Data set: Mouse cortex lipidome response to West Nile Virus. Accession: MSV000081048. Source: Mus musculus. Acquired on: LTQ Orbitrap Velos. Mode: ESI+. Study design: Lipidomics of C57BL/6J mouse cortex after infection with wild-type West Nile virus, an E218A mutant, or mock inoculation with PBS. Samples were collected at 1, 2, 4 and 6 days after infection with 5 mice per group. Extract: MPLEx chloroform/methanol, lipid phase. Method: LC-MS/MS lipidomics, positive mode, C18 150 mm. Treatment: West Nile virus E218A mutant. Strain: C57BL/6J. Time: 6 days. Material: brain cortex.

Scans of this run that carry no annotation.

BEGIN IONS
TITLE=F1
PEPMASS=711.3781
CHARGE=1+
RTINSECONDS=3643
319.372 20
337.348 100
339.942 20
591.708 4
613.598 3
665.483 18
666.533 13
692.559 4
693.727 20
694.356 63
END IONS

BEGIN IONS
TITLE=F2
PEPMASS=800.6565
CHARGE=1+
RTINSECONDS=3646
90.904 6
167.979 12
184.073 100
187.089 6
241.979 6
293.027 5
312.202 7
355.652 6
357.412 6
436.311 6
481.201 6
509.263 6
519.562 7
660.911 6
727.385 6
END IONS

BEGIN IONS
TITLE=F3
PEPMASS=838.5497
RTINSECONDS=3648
653.648 6
655.641 16
779.562 100
780.306 3
END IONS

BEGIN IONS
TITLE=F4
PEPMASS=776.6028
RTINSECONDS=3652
385.260 10
392.273 31
633.695 8
634.616 12
635.632 100
652.682 3
758.603 8
END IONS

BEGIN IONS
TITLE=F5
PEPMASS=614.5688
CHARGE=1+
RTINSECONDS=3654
174.087 2
247.022 1
250.252 15
255.010 2
262.253 32
264.268 10
265.271 5
266.226 1
266.285 5
268.262 2
280.262 8
339.261 2
465.487 1
548.753 1
552.920 1
614.562 100
END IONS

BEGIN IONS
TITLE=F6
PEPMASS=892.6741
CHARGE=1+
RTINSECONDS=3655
183.964 100
504.459 3
526.342 3
606.581 6
707.559 4
709.505 3
832.582 5
833.676 6
873.948 3
874.715 3
892.682 12
END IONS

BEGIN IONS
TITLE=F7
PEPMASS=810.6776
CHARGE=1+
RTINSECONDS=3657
94.063 5
116.061 5
124.998 6
145.932 6
184.073 100
247.209 7
251.255 8
262.252 17
263.255 14
338.156 6
382.312 5
435.151 5
502.039 6
669.505 5
711.930 6
759.664 6
END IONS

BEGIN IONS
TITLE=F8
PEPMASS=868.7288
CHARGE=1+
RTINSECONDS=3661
183.999 12
630.677 15
648.753 8
792.732 100
810.082 6
810.720 56
END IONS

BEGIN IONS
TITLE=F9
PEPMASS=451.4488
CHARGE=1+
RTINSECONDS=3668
359.396 4
377.368 16
379.423 4
397.390 100
398.395 5
END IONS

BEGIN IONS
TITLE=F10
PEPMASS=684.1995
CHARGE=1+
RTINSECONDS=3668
149.045 31
167.055 8
207.032 2
209.011 2
221.084 37
223.063 6
225.043 31
239.095 19
266.998 2
281.051 11
285.009 23
295.103 3
299.061 17
324.986 2
341.017 59
342.996 2
355.070 58
359.028 100
400.984 12
415.036 2
418.995 7
429.088 34
475.002 5
END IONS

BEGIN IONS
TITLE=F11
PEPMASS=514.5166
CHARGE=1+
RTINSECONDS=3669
195.079 42
256.166 20
371.270 72
387.215 100
468.345 78
478.468 48
496.604 33
END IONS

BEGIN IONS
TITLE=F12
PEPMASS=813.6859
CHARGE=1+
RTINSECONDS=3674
183.962 100
185.133 4
207.939 14
480.707 3
605.502 3
606.643 11
628.616 16
630.717 3
633.586 3
715.570 44
754.615 35
795.856 61
END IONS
